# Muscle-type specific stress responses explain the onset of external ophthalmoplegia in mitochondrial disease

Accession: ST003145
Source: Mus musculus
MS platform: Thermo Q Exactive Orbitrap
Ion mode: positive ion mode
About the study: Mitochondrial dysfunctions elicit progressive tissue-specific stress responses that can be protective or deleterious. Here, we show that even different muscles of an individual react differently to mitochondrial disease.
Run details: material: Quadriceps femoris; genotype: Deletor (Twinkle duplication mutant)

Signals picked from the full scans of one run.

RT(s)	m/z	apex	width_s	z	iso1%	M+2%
147	168.102	9.3e5	12	-	-	-
147	263.139	9.3e5	5	-	-	-
147	291.145	9.0e5	6	-	-	-
147	177.112	8.9e5	8	-	-	-
147	217.155	8.8e5	6	-	-	-
147	139.087	8.8e5	7	-	-	-
147	356.183	8.5e5	7	-	-	-
147	245.223	8.4e5	5	-	-	-
147	360.274	8.1e5	5	-	-	-
147	215.092	7.9e5	6	-	-	-
147	127.076	7.9e5	7	-	-	-
147	200.128	7.8e5	13	-	-	-
147	137.096	7.5e5	13	-	-	-
147	318.228	7.5e5	9	-	-	-
147	220.155	6.8e5	7	-	-	-
147	548.202	6.7e5	5	-	-	-
147	123.081	6.7e5	8	-	-	-
147	290.233	6.5e5	7	-	-	-
147	238.108	6.5e5	7	-	-	-
147	294.155	6.2e5	7	-	-	-
147	220.064	5.9e5	5	-	-	-
147	330.228	5.9e5	5	-	-	-
147	286.111	5.4e5	5	-	-	-
147	178.086	5.3e5	7	-	-	-
147	59.049	5.3e5	7	-	-	-
147	159.102	5.3e5	10	-	-	-
147	352.197	5.2e5	5	-	-	-
147	194.081	4.8e5	6	-	-	-
147	198.113	4.8e5	19	-	-	-
147	134.073	4.8e5	5	-	-	-
147	155.118	4.8e5	6	-	-	-
147	154.081	4.7e5	5	-	-	-
147	148.076	4.7e5	9	-	-	-
147	336.166	4.7e5	3	-	-	-
147	220.118	4.4e5	10	-	-	-
147	185.129	4.3e5	8	-	-	-
147	238.157	4.1e5	10	-	-	-
147	226.144	4.0e5	23	-	-	-
147	86.096	3.9e5	7	-	-	-
147	219.123	3.8e5	7	-	-	-
147	298.115	3.8e5	5	-	-	-
147	177.102	3.8e5	5	-	-	-
147	312.202	3.5e5	6	-	-	-
147	154.123	3.5e5	16	-	-	-
147	303.217	3.4e5	8	-	-	-
147	226.108	3.2e5	12	-	-	-
147	125.060	2.9e5	8	-	-	-
147	129.055	2.8e5	7	-	-	-
147	214.108	2.7e5	8	-	-	-
147	164.071	2.7e5	19	-	-	-
147	144.081	2.5e5	9	-	-	-
147	163.123	2.5e5	7	-	-	-
147	95.060	1.9e5	26	-	-	-
148	239.139	2.2e6	9	1	17	-
148	169.086	2.2e6	6	-	-	-
148	253.128	2.1e6	5	-	-	-
148	279.138	1.9e6	6	-	-	-
148	176.128	1.7e6	6	-	-	-
148	166.086	1.6e6	7	-	-	-
148	203.139	1.5e6	5	-	-	-
148	133.086	1.5e6	6	-	-	-
148	297.155	1.4e6	5	-	-	-
148	310.178	1.3e6	5	-	-	-
148	182.048	1.2e6	6	-	-	-
148	144.066	1.2e6	6	-	-	-
148	89.060	1.2e6	9	-	-	-
148	116.071	1.2e6	7	-	-	-
148	144.102	1.2e6	8	-	-	-
148	174.113	1.1e6	7	-	-	-
148	149.075	1.0e6	6	-	-	-
148	186.113	1.0e6	8	-	-	-
148	240.181	8.5e5	5	-	-	-
148	237.124	8.3e5	5	-	-	-
148	261.127	8.2e5	5	-	-	-
148	152.071	8.1e5	6	-	-	-
148	151.076	8.0e5	6	-	-	-
148	215.139	8.0e5	6	-	-	-
148	280.140	7.8e5	5	-	-	-
148	208.097	7.2e5	6	-	-	-
148	152.128	6.8e5	5	-	-	-
148	286.202	6.8e5	5	-	-	-
148	286.176	6.6e5	5	-	-	-
148	143.071	5.9e5	12	-	-	-
148	416.213	5.8e5	3	-	-	-
148	316.187	5.7e5	5	-	-	-
148	190.054	5.7e5	7	-	-	-
148	95.086	5.6e5	37	-	-	-
148	155.070	5.5e5	7	-	-	-
148	174.059	5.5e5	3	-	-	-
148	275.106	5.4e5	5	-	-	-
148	81.070	5.1e5	7	-	-	-
148	246.134	5.0e5	7	-	-	-
148	223.108	5.0e5	6	-	-	-
148	171.065	4.6e5	6	-	-	-
148	126.092	4.5e5	10	-	-	-
148	185.092	4.4e5	8	-	-	-
148	326.208	4.4e5	5	-	-	-
148	228.123	4.4e5	13	-	-	-
148	180.066	4.3e5	7	-	-	-
148	303.145	4.3e5	6	-	-	-
